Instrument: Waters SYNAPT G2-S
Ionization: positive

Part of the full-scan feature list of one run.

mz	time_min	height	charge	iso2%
299.148	8.79	5.1e2	-	-
243.097	8.79	5.0e2	-	-
396.210	8.79	3.9e2	-	-
292.101	8.79	3.7e2	-	-
206.044	8.80	7.0e2	-	-
322.148	8.80	3.8e2	-	-
368.181	8.80	3.4e2	-	-
401.671	8.82	8.4e2	-	-
164.091	8.82	5.0e2	-	-
231.096	8.84	1.0e3	-	-
836.233	8.84	6.4e2	-	-
615.781	8.86	1.3e3	2	-
170.129	8.86	3.3e2	-	-
325.112	8.87	1.2e3	-	-
163.060	8.87	8.6e2	-	-
343.122	8.87	6.8e2	-	-
217.081	8.87	6.0e2	-	-
240.231	8.87	5.2e2	-	-
252.108	8.87	4.5e2	-	-
144.065	8.87	3.9e2	-	-
237.156	8.87	3.5e2	-	-
228.097	8.87	3.4e2	-	-
136.061	8.90	9.2e2	-	-
329.191	8.90	7.0e2	-	-
479.209	8.90	6.8e2	-	-
212.091	8.90	5.8e2	-	-
761.228	8.90	4.7e2	-	-
612.184	8.90	4.0e2	-	-
401.216	8.90	3.8e2	-	-
837.905	8.92	1.3e3	2	-
254.149	8.92	5.0e2	-	-
762.221	8.92	4.5e2	-	-
289.148	8.92	3.9e2	-	-
275.134	8.94	7.0e2	-	-
246.078	8.94	3.7e2	-	-
253.116	8.95	6.5e2	-	-
274.101	8.95	5.4e2	-	-
273.142	8.95	4.6e2	-	-
225.123	8.95	3.7e2	-	-
347.119	8.95	3.7e2	-	-
133.097	8.97	1.2e3	-	-
130.086	8.97	4.0e2	-	-
385.147	8.97	3.8e2	-	-
331.149	8.97	3.4e2	-	-
295.149	8.99	9.9e2	-	-
115.087	9.00	7.4e2	-	-
789.380	9.00	4.6e2	-	-
375.099	9.02	4.1e2	-	-
259.129	9.02	3.9e2	-	-
536.163	9.02	3.8e2	1	-
261.154	9.02	3.7e2	-	-
332.155	9.04	1.6e3	-	-
159.132	9.04	3.8e2	-	-
271.103	9.06	1.7e3	-	-
253.093	9.06	5.1e2	-	-
289.150	9.06	3.5e2	-	-
158.092	9.09	1.5e3	-	-
688.195	9.11	3.8e2	-	-
255.132	9.12	3.9e2	-	-
225.087	9.12	3.8e2	-	-
762.223	9.14	4.4e2	-	-
765.487	9.17	1.6e3	1	-
595.475	9.17	4.0e2	-	-
690.968	9.17	3.5e2	-	-
650.996	9.17	3.5e2	-	-
268.950	9.17	3.2e2	-	-
363.014	9.19	1.6e3	-	-
535.504	9.19	1.2e3	-	-
650.496	9.19	1.1e3	-	-
765.496	9.19	1.0e3	-	-
133.028	9.19	8.1e2	-	-
712.950	9.19	7.7e2	-	-
604.463	9.19	5.0e2	-	-
843.917	9.19	4.9e2	1	66
597.955	9.19	4.9e2	-	-
836.226	9.19	4.8e2	-	-
775.959	9.19	4.5e2	-	-
285.334	9.19	4.3e2	-	-
498.938	9.19	3.9e2	-	-
575.975	9.19	3.9e2	-	-
728.924	9.20	8.5e2	-	-
613.931	9.20	5.7e2	-	-
597.961	9.20	5.4e2	-	-
760.380	9.20	4.0e2	2	-
221.077	9.22	8.1e2	-	-
623.286	9.22	5.8e2	-	-
175.071	9.22	4.1e2	-	-
827.949	9.22	3.5e2	-	-
130.049	9.24	6.1e2	-	-
203.066	9.24	4.4e2	-	-
243.058	9.24	3.5e2	-	-
206.044	9.29	8.0e2	-	-
255.105	9.31	4.3e2	-	-
118.086	9.31	4.2e2	-	-
533.219	9.31	3.9e2	-	-
164.092	9.31	3.6e2	-	-
253.118	9.31	3.5e2	-	-
724.332	9.31	3.3e2	-	-
515.535	9.32	9.8e2	-	-
267.133	9.32	3.8e2	-	-
399.142	9.34	1.7e3	1	14
158.128	9.34	1.2e3	-	-
116.070	9.34	1.1e3	-	-
687.199	9.34	8.8e2	-	-
412.122	9.34	7.2e2	-	-
172.108	9.34	5.3e2	-	-
364.064	9.34	5.1e2	-	-
238.155	9.34	3.8e2	-	-
550.627	9.34	3.4e2	-	-
279.685	9.36	9.7e2	2	-
298.096	9.36	5.6e2	-	-
745.260	9.36	3.4e2	-	-
353.111	9.38	1.2e3	-	-
180.101	9.38	8.6e2	-	-
263.079	9.38	6.1e2	-	-
247.104	9.38	3.7e2	-	-
423.196	9.38	3.7e2	-	-
158.092	9.39	4.1e2	-	-
223.074	9.41	1.1e3	-	-
134.027	9.41	8.4e2	-	-
194.117	9.41	3.6e2	-	-
319.160	9.44	1.2e3	-	-
824.430	9.44	9.8e2	2	-
688.197	9.44	4.2e2	-	-
810.371	9.44	4.1e2	1	-
515.542	9.46	5.0e2	-	-
206.045	9.46	4.8e2	-	-
226.180	9.46	4.4e2	-	-
428.176	9.47	5.2e2	-	-
118.086	9.47	5.1e2	-	-
471.180	9.47	4.6e2	-	-
775.394	9.47	4.5e2	2	-
169.133	9.47	4.0e2	-	-
189.087	9.47	3.3e2	-	-
304.160	9.49	1.1e3	-	-
358.112	9.49	1.1e3	-	-
182.081	9.49	9.4e2	-	-
396.067	9.49	5.4e2	-	-
380.094	9.49	4.7e2	-	-
410.164	9.49	3.3e2	-	-
315.083	9.51	1.3e3	1	-
136.062	9.51	1.2e3	1	-
210.112	9.51	6.7e2	-	-
348.325	9.51	3.8e2	-	-
401.120	9.52	1.0e3	-	-
761.223	9.52	9.1e2	-	-
762.216	9.52	7.6e2	-	-
385.146	9.52	5.2e2	-	-
573.192	9.52	4.7e2	-	-
659.230	9.52	4.4e2	-	-
347.121	9.52	4.4e2	-	-
252.108	9.52	3.6e2	-	-
170.092	9.54	1.1e3	-	-
836.230	9.54	5.6e2	-	-
331.149	9.54	3.4e2	-	-
273.143	9.56	3.8e2	-	-
388.392	9.58	6.8e2	1	-
249.145	9.58	5.7e2	-	-
377.203	9.58	4.0e2	-	-
471.185	9.59	4.5e2	-	-
281.050	9.59	3.5e2	-	-
651.818	9.61	1.6e3	2	-
299.109	9.61	1.3e3	-	-
180.088	9.61	1.1e3	-	-
487.155	9.61	6.4e2	-	-
189.134	9.61	3.8e2	-	-
643.258	9.61	3.3e2	-	-
124.087	9.63	1.6e3	1	-
688.168	9.63	1.2e3	-	-
761.216	9.63	1.2e3	-	-
290.086	9.63	1.0e3	-	-
611.189	9.63	4.0e2	-	-
308.097	9.64	1.1e3	-	-
672.195	9.64	9.5e2	-	-
470.145	9.64	3.8e2	-	-
313.139	9.64	3.7e2	-	-
842.764	9.66	1.3e3	3	-
304.160	9.66	1.1e3	-	-
819.284	9.66	5.4e2	-	-
230.248	9.66	3.7e2	-	-
761.221	9.71	1.0e3	-	-
348.139	9.72	1.3e3	-	-
258.144	9.72	7.4e2	-	-
454.814	9.72	6.2e2	-	-
416.859	9.74	1.4e3	-	-
438.841	9.74	5.1e2	-	-
335.152	9.74	3.5e2	-	-
526.126	9.76	1.3e3	-	-
182.987	9.76	8.8e2	-	-
158.951	9.76	8.1e2	-	-
336.893	9.76	6.8e2	-	-
576.757	9.76	5.6e2	-	-
199.108	9.76	4.8e2	-	-
284.119	9.76	3.8e2	-	-
302.945	9.79	8.1e2	-	-
256.927	9.79	3.8e2	-	-
687.190	9.79	3.4e2	-	-
361.182	9.81	3.5e2	-	-
341.046	9.84	1.3e3	-	-
238.037	9.84	7.8e2	-	-
534.098	9.84	6.5e2	-	-
118.086	9.84	4.9e2	-	-
616.256	9.84	4.2e2	-	-
315.083	9.86	6.4e2	-	-
318.919	9.86	4.5e2	-	-
205.118	9.88	1.4e3	-	-
130.086	9.88	1.3e3	-	-
219.134	9.88	5.1e2	-	-
502.248	9.88	5.1e2	-	-
250.038	9.88	4.7e2	-	-
186.022	9.88	4.5e2	-	-
725.335	9.88	4.5e2	-	-
536.162	9.88	4.4e2	-	-
147.113	9.88	4.1e2	-	-
385.146	9.88	4.0e2	-	-
142.086	9.88	3.5e2	-	-
355.068	9.88	3.5e2	-	-
299.110	9.90	7.3e2	-	-
836.239	9.90	6.1e2	-	-
313.139	9.90	5.3e2	-	-
276.155	9.90	4.8e2	-	-
507.061	9.91	8.0e2	-	-
206.045	9.91	6.7e2	-	-
612.181	9.91	5.1e2	-	-
718.656	9.93	1.1e3	3	-
390.197	9.93	8.7e2	-	-
622.337	9.93	8.0e2	-	-
724.335	9.93	4.7e2	1	-
487.155	9.93	4.6e2	-	-
610.182	9.95	1.0e3	-	-
242.161	9.95	6.6e2	-	-
487.505	9.98	5.1e2	-	-
130.050	9.98	3.8e2	-	-
116.071	9.99	9.8e2	-	-
156.065	9.99	7.3e2	-	-
438.226	10.01	1.2e3	2	-
158.092	10.01	9.8e2	-	-
388.393	10.01	4.7e2	-	-
848.107	10.01	3.8e2	-	-
130.098	10.03	6.3e2	-	-
230.246	10.06	3.8e2	-	-
315.085	10.08	5.6e2	-	-
631.302	10.08	4.2e2	-	-
227.111	10.08	4.1e2	-	-
503.247	10.10	3.3e2	-	-
164.091	10.13	4.7e2	-	-
331.147	10.15	9.7e2	-	-
347.121	10.15	8.8e2	1	-
240.232	10.15	5.1e2	-	-
260.171	10.15	5.1e2	-	-
315.082	10.17	5.4e2	-	-
283.128	10.17	4.9e2	-	-
227.112	10.17	4.0e2	-	-
184.073	10.18	8.6e2	-	-
236.998	10.18	5.6e2	-	-
114.066	10.18	5.2e2	-	-
290.145	10.20	9.9e2	-	-
611.189	10.20	5.7e2	-	-
129.019	10.20	4.2e2	-	-
210.061	10.20	3.4e2	-	-
440.980	10.20	3.4e2	-	-
393.981	10.22	1.3e3	-	-
404.997	10.22	1.2e3	-	-
615.033	10.22	1.0e3	1	-
520.982	10.22	8.9e2	-	-
328.958	10.22	6.7e2	-	-
201.956	10.22	6.6e2	-	-
638.300	10.22	5.7e2	-	-
268.946	10.22	4.2e2	-	-
124.991	10.22	4.0e2	-	-
139.003	10.22	3.2e2	-	-
128.071	10.25	1.5e3	-	-
230.989	10.25	1.4e3	-	-
255.133	10.25	9.1e2	-	-
230.980	10.25	8.0e2	-	-
186.991	10.25	5.2e2	-	-
460.961	10.25	4.8e2	-	-
155.070	10.25	4.0e2	-	-
438.978	10.25	3.9e2	-	-
361.006	10.25	3.4e2	-	-
449.199	10.25	3.2e2	-	-
136.931	10.26	3.9e2	-	-
437.971	10.26	3.7e2	-	-
505.005	10.28	1.2e3	-	-
813.053	10.28	9.4e2	-	-
195.013	10.28	7.6e2	-	-
292.157	10.28	7.1e2	-	-
109.014	10.28	6.0e2	-	-
327.018	10.28	4.3e2	-	-
815.050	10.28	3.6e2	-	-
426.976	10.28	3.6e2	-	-
176.018	10.28	3.4e2	-	-
715.183	10.28	3.3e2	-	-
169.035	10.30	1.5e3	-	-
185.029	10.30	1.5e3	-	-
345.029	10.30	1.2e3	1	-
523.159	10.30	1.0e3	1	-
250.979	10.30	9.2e2	-	-
239.040	10.30	8.2e2	-	-
331.135	10.30	7.5e2	-	-
169.046	10.30	7.5e2	-	-
445.983	10.30	7.2e2	-	-
142.035	10.30	7.0e2	-	-
724.337	10.30	5.5e2	-	-
429.109	10.30	5.0e2	-	-
542.953	10.30	4.5e2	-	-
213.036	10.30	4.3e2	-	-
148.025	10.30	4.3e2	-	-
612.185	10.30	4.3e2	-	-
171.032	10.30	4.1e2	-	-
283.028	10.30	4.0e2	-	-
186.030	10.30	3.9e2	-	-
143.019	10.30	3.9e2	-	-
450.981	10.30	3.9e2	-	-
153.002	10.30	3.9e2	-	-
334.947	10.30	3.9e2	-	-
212.039	10.30	3.6e2	-	-
718.989	10.30	3.5e2	-	-
195.049	10.30	3.4e2	-	-
185.040	10.30	3.4e2	-	-
434.924	10.30	3.4e2	-	-
150.040	10.31	1.4e3	-	-
430.998	10.31	1.1e3	-	-
432.926	10.31	9.0e2	-	-
125.025	10.31	9.0e2	-	-
624.951	10.31	7.9e2	1	48
719.004	10.31	7.4e2	-	-
127.024	10.31	6.5e2	-	-
810.371	10.31	5.3e2	-	-
740.975	10.31	5.2e2	1	49
724.328	10.31	5.2e2	-	-
257.013	10.31	4.1e2	-	-
466.953	10.31	3.7e2	-	-
507.007	10.31	3.2e2	-	-
430.003	10.33	1.6e3	-	-
141.040	10.33	1.0e3	-	-
296.994	10.33	9.4e2	1	-
101.009	10.33	9.2e2	-	-
126.022	10.33	8.7e2	-	-
210.024	10.33	6.5e2	-	-
176.020	10.33	6.0e2	-	-
294.969	10.33	5.9e2	-	-
140.055	10.33	5.7e2	-	-
226.180	10.33	5.3e2	-	-
208.969	10.33	5.1e2	-	-
125.008	10.33	4.9e2	-	-
168.050	10.33	4.4e2	-	-
722.925	10.33	4.2e2	-	-
192.013	10.33	4.2e2	-	-
274.041	10.33	4.1e2	-	-
170.031	10.33	3.8e2	-	-
466.961	10.33	3.6e2	-	-
816.982	10.33	3.5e2	-	-
196.993	10.33	3.4e2	-	-
168.032	10.33	3.3e2	-	-
149.026	10.33	3.3e2	-	-
187.026	10.33	3.2e2	-	-
161.980	10.35	1.6e3	1	-
120.953	10.35	4.9e2	-	-
297.007	10.35	4.5e2	-	-
206.990	10.35	4.2e2	-	-
448.910	10.35	4.1e2	-	-
642.995	10.35	4.1e2	-	-
274.150	10.35	4.1e2	-	-
214.036	10.35	3.4e2	-	-
180.975	10.37	1.2e3	1	-
143.031	10.37	1.1e3	-	-
334.961	10.37	8.8e2	-	-
350.935	10.37	8.4e2	-	-
722.934	10.37	3.5e2	-	-
533.243	10.38	6.3e2	-	-
262.138	10.38	4.8e2	-	-
429.111	10.38	3.7e2	-	-
275.038	10.40	9.2e2	-	-
138.964	10.40	4.0e2	-	-
252.134	10.40	3.6e2	-	-
411.958	10.40	3.3e2	-	-
120.954	10.42	3.9e2	-	-
246.133	10.42	3.3e2	-	-
761.228	10.43	6.3e2	-	-
258.278	10.43	3.2e2	-	-
654.829	10.45	7.7e2	2	-
311.169	10.45	4.5e2	-	-
487.509	10.47	3.9e2	-	-
506.219	10.49	1.3e3	-	-
319.160	10.49	1.1e3	1	-
761.216	10.49	1.1e3	-	-
350.940	10.49	3.6e2	-	-
634.834	10.49	3.5e2	2	-
810.371	10.49	3.4e2	1	-
208.169	10.51	6.9e2	-	-
487.154	10.51	6.5e2	-	-
215.017	10.51	5.4e2	-	-
209.128	10.51	5.0e2	-	-
260.196	10.51	4.2e2	-	-
361.108	10.51	3.6e2	-	-
376.741	10.53	1.2e3	2	-
762.208	10.53	5.1e2	1	-
389.131	10.53	3.7e2	-	-
163.060	10.55	1.1e3	-	-
